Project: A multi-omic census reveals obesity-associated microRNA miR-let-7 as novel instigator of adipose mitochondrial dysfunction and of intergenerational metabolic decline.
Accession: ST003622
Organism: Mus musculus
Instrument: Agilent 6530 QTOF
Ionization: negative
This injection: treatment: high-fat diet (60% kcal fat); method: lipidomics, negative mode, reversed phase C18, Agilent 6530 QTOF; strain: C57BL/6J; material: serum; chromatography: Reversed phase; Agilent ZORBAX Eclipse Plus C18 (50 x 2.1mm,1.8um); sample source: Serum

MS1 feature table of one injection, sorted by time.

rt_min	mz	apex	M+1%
0.82	269.218	1.3e3	-
0.82	358.999	1.3e3	-
0.82	499.328	1.2e3	-
0.84	401.135	1.1e3	-
0.86	1214.182	1.4e3	-
0.86	959.993	1.4e3	-
0.87	337.210	2.3e3	-
0.87	601.340	1.4e3	-
0.87	1212.198	1.1e3	-
0.87	1024.041	3.2e3	40
0.87	689.412	1.7e3	-
0.87	1198.185	1.4e3	-
0.88	989.733	3.1e3	-
0.88	1186.150	2.4e3	-
0.88	1051.950	2.2e3	-
0.88	1015.988	1.7e3	-
0.89	600.334	3.2e3	-
0.89	984.240	1.9e3	-
0.89	1092.140	1.9e3	-
0.90	183.141	1.7e3	-
0.90	645.387	1.7e3	-
0.91	195.140	3.3e3	-
0.91	627.018	1.8e3	-
0.91	624.332	1.3e3	-
0.92	689.177	2.5e3	-
0.92	545.016	2.2e3	-
0.92	381.234	2.1e3	-
0.92	267.196	2.1e3	-
0.92	116.974	2.6e3	-
0.92	421.159	2.0e3	-
0.92	293.052	1.9e3	-
0.92	634.334	1.8e3	-
0.92	601.350	1.8e3	-
0.92	425.257	1.5e3	-
0.92	311.170	1.5e3	-
0.92	539.322	1.3e3	-
0.92	376.104	1.2e3	-
0.92	132.869	1.2e3	-
0.93	269.091	2.4e3	-
0.93	401.136	2.3e3	-
0.93	353.205	2.1e3	-
0.93	538.998	1.8e3	-
0.93	215.038	1.7e3	-
0.93	233.029	1.5e3	-
0.93	551.034	1.4e3	-
0.93	422.135	1.4e3	-
0.93	365.037	1.2e3	-
0.94	295.228	3.1e3	-
0.94	341.116	2.9e3	-
0.94	339.201	2.8e3	-
0.94	373.013	2.4e3	-
0.94	101.006	2.2e3	-
0.94	231.051	1.4e3	-
0.94	456.997	1.3e3	-
0.94	448.999	1.3e3	-
0.94	610.350	1.2e3	-
0.95	253.033	3.2e3	-
0.95	243.198	3.1e3	-
0.95	469.029	2.8e3	-
0.95	400.149	2.7e3	-
0.95	276.993	2.6e3	-
0.95	151.001	2.3e3	-
0.95	335.036	2.3e3	-
0.95	375.182	2.2e3	-
0.95	509.291	1.7e3	-
0.95	359.004	1.1e3	-
0.96	179.058	3.3e3	-
0.96	388.255	2.6e3	-
0.96	155.005	2.6e3	-
0.96	325.195	2.3e3	-
0.96	283.034	2.3e3	-
0.96	209.007	1.7e3	-
0.96	674.410	1.4e3	-
0.96	450.262	1.3e3	-
0.96	340.203	1.3e3	-
0.96	180.973	1.2e3	-
0.96	217.166	1.2e3	-
0.96	480.293	1.2e3	-
0.96	359.182	1.1e3	-
0.96	566.318	1.1e3	-
0.97	113.074	3.0e3	-
0.97	269.094	2.8e3	-
0.97	475.218	2.4e3	-
0.97	753.190	2.2e3	-
0.97	633.405	1.9e3	-
0.97	824.355	1.8e3	-
0.97	337.223	1.7e3	-
0.97	689.404	1.5e3	-
0.97	900.341	1.4e3	62
0.97	431.191	1.2e3	-
0.97	496.294	1.2e3	-
0.97	495.295	1.6e3	-
0.97	565.335	1.5e3	-
0.97	233.027	1.4e3	-
0.97	645.375	1.3e3	-
0.98	818.336	2.2e3	40
0.98	379.247	2.2e3	-
0.98	101.003	2.2e3	-
0.98	570.319	1.9e3	-
0.98	777.493	1.3e3	55
0.98	720.442	1.3e3	-
0.98	249.982	1.1e3	-
0.98	541.321	1.1e3	-
0.98	314.982	1.1e3	-
0.99	630.388	2.7e3	-
0.99	336.185	2.0e3	-
0.99	563.331	1.8e3	-
0.99	733.465	1.7e3	-
0.99	499.269	1.3e3	-
1.00	209.157	1.8e3	-
1.00	300.009	1.5e3	-
1.00	598.349	1.3e3	-
1.00	842.341	1.1e3	-
1.01	235.170	2.3e3	-
1.01	209.154	2.0e3	-
1.01	121.033	1.8e3	-
1.01	1080.003	1.3e3	-
1.01	186.041	1.3e3	-
1.01	571.334	1.3e3	-
1.01	221.024	2.3e3	-
1.01	271.228	1.5e3	-
1.01	490.280	1.5e3	-
1.01	101.023	1.5e3	-
1.01	203.031	1.4e3	-
1.01	569.330	1.3e3	-
1.01	646.355	1.2e3	-
1.02	573.338	1.5e3	-
1.02	647.356	1.2e3	-
1.02	183.010	1.2e3	-
1.03	638.366	2.5e3	39
1.03	183.007	1.6e3	-
1.03	451.270	1.5e3	-
1.03	1285.680	1.4e3	-
1.03	1647.988	1.2e3	-
1.03	817.201	1.1e3	-
1.04	568.329	3.0e3	-
1.04	564.329	2.6e3	60
1.04	185.156	1.7e3	-
1.04	227.203	1.4e3	-
1.04	995.608	1.4e3	62
1.04	210.040	1.1e3	-
1.05	155.004	2.8e3	-
1.05	269.090	2.0e3	-
1.05	1204.682	1.6e3	46
1.05	1227.680	1.5e3	66
1.05	449.153	1.1e3	-
1.06	1179.677	2.9e3	73
1.06	505.288	2.5e3	-
1.06	294.183	1.9e3	-
1.06	607.308	1.7e3	-
1.06	1641.005	1.7e3	100
1.06	599.354	1.6e3	-
1.06	459.254	1.3e3	-
1.06	1261.680	1.2e3	-
1.06	455.246	1.2e3	-
1.06	1169.678	2.4e3	65
1.06	689.433	2.0e3	-
1.06	601.341	1.7e3	-
1.06	236.973	1.4e3	-
1.06	1617.006	1.3e3	115
1.06	1665.004	1.3e3	97
1.07	1203.677	2.4e3	-
1.07	1019.608	1.9e3	-
1.07	1043.610	1.5e3	79
1.07	640.301	1.5e3	-
1.07	303.160	1.5e3	-
1.07	241.212	1.4e3	-
1.07	800.417	1.3e3	65
1.07	709.363	1.3e3	-
1.08	529.318	2.7e3	-
1.08	181.010	2.4e3	-
1.08	656.333	1.5e3	-
1.08	212.099	1.3e3	-
1.08	128.036	1.2e3	-
1.08	173.081	1.1e3	-
1.08	335.223	1.1e3	-
1.08	1228.675	1.1e3	-
1.09	708.351	3.2e3	-
1.09	718.413	1.8e3	-
1.09	483.249	1.8e3	-
1.09	295.222	1.6e3	-
1.10	250.146	3.1e3	-
1.10	299.258	2.1e3	-
1.10	171.135	1.8e3	-
1.10	303.002	1.8e3	-
1.10	337.229	1.4e3	-
1.10	1020.613	1.2e3	-
1.10	664.290	1.2e3	-
1.11	351.217	2.3e3	-
1.11	730.415	1.6e3	49
1.11	135.033	1.5e3	-
1.11	387.218	1.2e3	-
1.11	561.303	1.1e3	-
1.11	559.291	2.7e3	34
1.11	674.393	2.4e3	-
1.11	566.342	2.3e3	43
1.11	369.209	2.2e3	-
1.11	195.087	2.1e3	-
1.11	766.354	2.0e3	-
1.11	280.160	1.2e3	-
1.12	291.200	3.2e3	-
1.12	309.178	2.7e3	-
1.12	101.004	1.8e3	-
1.12	159.979	1.6e3	-
1.12	353.207	1.6e3	-
1.12	133.033	1.3e3	-
1.12	101.021	1.3e3	-
1.13	583.298	2.1e3	-
1.13	756.396	2.0e3	53
1.13	339.213	1.2e3	-
1.13	133.036	1.2e3	-
1.13	129.057	1.1e3	-
1.13	335.033	1.1e3	-
1.14	232.978	3.1e3	-
1.14	686.371	2.8e3	-
1.14	475.239	2.6e3	-
1.14	203.034	1.4e3	-
1.14	469.028	1.3e3	-
1.14	311.172	1.2e3	-
1.15	352.215	1.7e3	-
1.15	375.193	1.5e3	-
1.15	220.083	1.2e3	-
1.15	161.049	1.2e3	-
1.15	612.321	1.1e3	-
1.15	269.130	1.1e3	-
1.16	256.238	1.7e3	-
1.16	511.311	1.7e3	-
1.16	299.250	1.2e3	-
1.16	325.188	1.1e3	-
1.16	599.323	2.6e3	-
1.16	687.382	1.2e3	-
1.16	761.450	1.2e3	-
1.17	585.353	1.5e3	-
1.17	435.253	1.4e3	-
1.18	601.377	2.2e3	-
1.18	719.359	2.1e3	-
1.18	532.305	1.7e3	-
1.18	615.367	1.4e3	-
1.19	240.977	2.2e3	-
1.19	294.181	1.5e3	-
1.19	1627.009	1.1e3	91
1.19	1147.656	1.1e3	-
1.20	540.330	3.1e3	37
1.20	584.350	3.1e3	-
1.20	1213.682	2.6e3	62
1.20	794.339	2.4e3	-
1.20	1207.667	2.2e3	59
1.20	631.378	2.1e3	-
1.20	300.010	1.7e3	-
1.20	236.973	1.6e3	-
1.20	1295.684	1.1e3	68
1.21	612.325	1.4e3	-
1.21	753.190	1.2e3	-
1.21	614.366	3.2e3	-
1.21	441.266	2.1e3	-
1.21	513.287	1.5e3	-
1.21	515.269	1.5e3	-
1.21	467.285	1.4e3	50
1.21	592.311	1.3e3	-
1.21	1571.017	1.2e3	75
1.22	221.022	2.5e3	-
1.22	531.332	2.0e3	-
1.22	249.979	1.4e3	-
1.22	503.299	1.1e3	-
1.23	800.361	2.0e3	42
1.23	1100.695	1.9e3	-
1.23	282.253	1.3e3	-
1.23	1158.697	1.2e3	-
1.24	1594.014	2.9e3	55
1.24	241.218	1.6e3	-
1.24	583.355	1.5e3	-
1.24	134.047	1.3e3	-
1.24	503.290	1.1e3	-
1.25	876.342	1.6e3	44
1.25	473.254	1.2e3	-
1.25	179.014	1.2e3	-
1.25	401.232	1.2e3	-
1.26	197.051	2.6e3	-
1.26	101.004	1.7e3	-
1.26	235.169	1.6e3	-
1.26	1157.694	1.3e3	-
1.26	390.282	1.2e3	-
1.26	202.034	1.2e3	-
1.26	113.073	2.8e3	-
1.26	431.233	1.9e3	-
1.26	947.609	1.2e3	-
1.27	475.221	2.2e3	-
1.27	413.273	1.2e3	-
1.27	485.282	1.1e3	-
1.28	283.035	1.7e3	-
1.28	377.232	1.6e3	-
1.28	247.172	1.3e3	-
1.28	397.236	1.3e3	-
1.28	335.218	1.1e3	-
1.29	337.232	1.7e3	-
1.30	353.213	1.7e3	-
1.30	365.268	1.6e3	-
1.30	717.421	1.4e3	-
1.30	224.026	2.5e3	-
1.30	544.329	1.1e3	-
1.31	375.181	1.5e3	-
1.32	598.372	2.6e3	-
1.32	269.092	1.8e3	-
1.32	195.086	1.5e3	-
1.32	640.377	1.1e3	56
1.33	211.171	2.7e3	-
1.33	363.177	1.4e3	-
1.33	634.340	1.3e3	-
1.33	902.355	1.2e3	-
1.34	225.007	2.4e3	-
1.34	303.006	1.5e3	-
1.34	239.125	1.1e3	-
1.35	239.063	2.0e3	-
1.35	299.259	2.0e3	-
1.35	1183.707	1.2e3	69
1.35	314.982	1.2e3	-
1.35	599.374	1.1e3	-
1.35	506.325	3.2e3	33
1.35	820.354	1.9e3	-
1.35	625.329	1.2e3	-
1.35	908.378	1.2e3	-
1.35	417.241	1.1e3	-
1.36	826.371	2.1e3	44
1.36	283.039	1.5e3	-
1.37	569.350	1.8e3	-
1.37	373.013	1.6e3	-
1.37	634.333	1.3e3	45
1.38	367.231	3.2e3	27
1.39	673.395	1.8e3	60
1.39	739.358	1.8e3	-
1.39	249.978	1.1e3	-
1.40	305.217	2.1e3	-
1.40	155.008	1.8e3	-
1.41	353.221	2.9e3	-
1.41	374.994	2.6e3	-
1.41	347.258	1.1e3	-
1.42	560.300	2.3e3	-
1.42	209.006	1.5e3	-
1.43	470.300	1.3e3	-
1.44	456.997	1.9e3	-
1.44	359.004	1.1e3	-
1.45	540.367	3.3e3	38
1.45	221.022	1.7e3	-
1.45	631.381	1.1e3	-
1.46	425.271	2.2e3	36
1.46	358.998	1.2e3	-
1.47	454.266	2.4e3	-
1.47	629.364	2.1e3	-
1.48	536.265	2.6e3	-
1.48	292.028	1.7e3	-
1.49	629.371	2.2e3	-
1.50	650.368	1.3e3	-
1.50	217.123	2.4e3	-
1.50	101.006	1.7e3	-
1.51	557.337	1.2e3	-
1.52	113.990	2.1e3	-
1.53	335.035	1.7e3	-
1.53	203.030	1.2e3	-
1.53	146.974	1.2e3	-
1.54	221.017	1.8e3	-
1.54	134.867	1.4e3	-
1.55	607.379	1.8e3	-
1.55	387.273	1.2e3	-
1.55	709.020	1.1e3	-
1.55	464.016	1.1e3	-
1.56	545.016	2.5e3	24
1.56	417.320	1.1e3	-
1.57	309.177	2.8e3	-
1.57	159.978	2.0e3	-
1.57	621.001	1.6e3	-
1.57	983.007	1.2e3	-
1.59	197.965	2.1e3	-
1.59	436.283	1.8e3	-
1.59	499.310	1.1e3	-
1.60	703.005	1.2e3	-
1.62	113.074	3.0e3	-
1.62	397.229	1.7e3	-
1.62	158.939	1.5e3	-
1.62	195.085	1.4e3	-
1.63	382.293	1.5e3	-
1.63	253.142	1.1e3	-
1.64	389.194	1.6e3	-
1.64	223.140	1.2e3	-
1.64	297.244	3.1e3	19
1.64	585.346	2.3e3	47
1.64	331.190	2.3e3	-
1.64	359.000	1.3e3	-
1.65	566.381	1.8e3	42
1.65	213.187	1.8e3	-
1.65	382.297	1.5e3	-
1.65	311.170	1.2e3	-
1.65	202.031	1.1e3	-
1.66	379.245	1.2e3	-
1.66	335.038	1.2e3	-
1.66	740.370	1.1e3	-
1.68	454.119	1.2e3	-
1.69	233.029	2.0e3	-
1.69	541.318	1.9e3	-
1.69	195.082	1.4e3	-
1.69	473.286	1.1e3	-
